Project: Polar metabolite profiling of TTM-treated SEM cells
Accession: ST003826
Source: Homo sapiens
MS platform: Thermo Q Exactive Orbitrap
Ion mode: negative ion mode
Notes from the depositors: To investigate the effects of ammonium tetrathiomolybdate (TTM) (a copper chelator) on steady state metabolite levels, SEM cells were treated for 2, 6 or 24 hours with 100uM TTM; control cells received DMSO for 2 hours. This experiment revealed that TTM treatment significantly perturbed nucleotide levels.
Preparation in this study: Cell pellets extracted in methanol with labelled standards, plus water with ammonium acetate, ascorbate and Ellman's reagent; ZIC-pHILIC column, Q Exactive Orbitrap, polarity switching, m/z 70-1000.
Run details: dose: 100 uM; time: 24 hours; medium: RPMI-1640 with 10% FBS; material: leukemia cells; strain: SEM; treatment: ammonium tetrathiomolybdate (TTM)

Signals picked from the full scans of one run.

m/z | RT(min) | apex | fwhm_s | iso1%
169.991 | 9.34 | 3.4e6 | 6 | -
152.988 | 9.34 | 3.3e6 | 5 | -
138.986 | 9.34 | 2.8e6 | 6 | -
350.975 | 9.34 | 2.6e6 | 5 | -
137.034 | 9.34 | 1.1e6 | 6 | -
231.062 | 9.34 | 8.3e5 | 21 | -
135.035 | 9.34 | 7.4e5 | 7 | -
193.007 | 9.34 | 3.8e5 | 8 | -
505.012 | 9.34 | 2.5e5 | 12 | -
159.066 | 9.34 | 2.1e5 | 9 | -
121.040 | 9.34 | 2.1e5 | 8 | -
124.040 | 9.36 | 3.5e5 | 92 | -
130.998 | 9.36 | 3.0e5 | 31 | -
200.997 | 9.36 | 2.2e5 | 8 | -
175.061 | 9.36 | 2.1e5 | 10 | -
259.984 | 9.38 | 2.6e6 | 6 | -
249.042 | 9.38 | 2.6e6 | 8 | -
276.987 | 9.38 | 1.9e6 | 5 | -
260.992 | 9.38 | 1.3e6 | 5 | -
308.051 | 9.38 | 1.3e6 | 8 | -
154.999 | 9.38 | 1.3e6 | 16 | -
172.957 | 9.38 | 9.5e5 | 25 | -
305.032 | 9.38 | 7.6e5 | 34 | -
407.063 | 9.38 | 6.1e5 | 32 | -
185.969 | 9.38 | 2.5e5 | 7 | -
154.947 | 9.40 | 3.1e5 | 19 | -
463.108 | 9.40 | 2.6e5 | 15 | -
288.083 | 9.42 | 1.7e6 | 13 | -
190.072 | 9.42 | 7.0e5 | 28 | -
296.098 | 9.42 | 5.3e5 | 29 | -
191.056 | 9.42 | 3.1e5 | 69 | -
285.061 | 9.42 | 3.0e5 | 65 | -
229.976 | 9.44 | 3.2e6 | 15 | -
393.103 | 9.44 | 1.0e6 | 31 | -
111.008 | 9.44 | 8.6e5 | 40 | -
210.040 | 9.44 | 6.9e5 | 37 | -
139.003 | 9.44 | 6.4e5 | 36 | -
460.959 | 9.44 | 5.4e5 | 9 | -
373.041 | 9.44 | 5.3e5 | 17 | -
535.026 | 9.44 | 5.0e5 | 30 | -
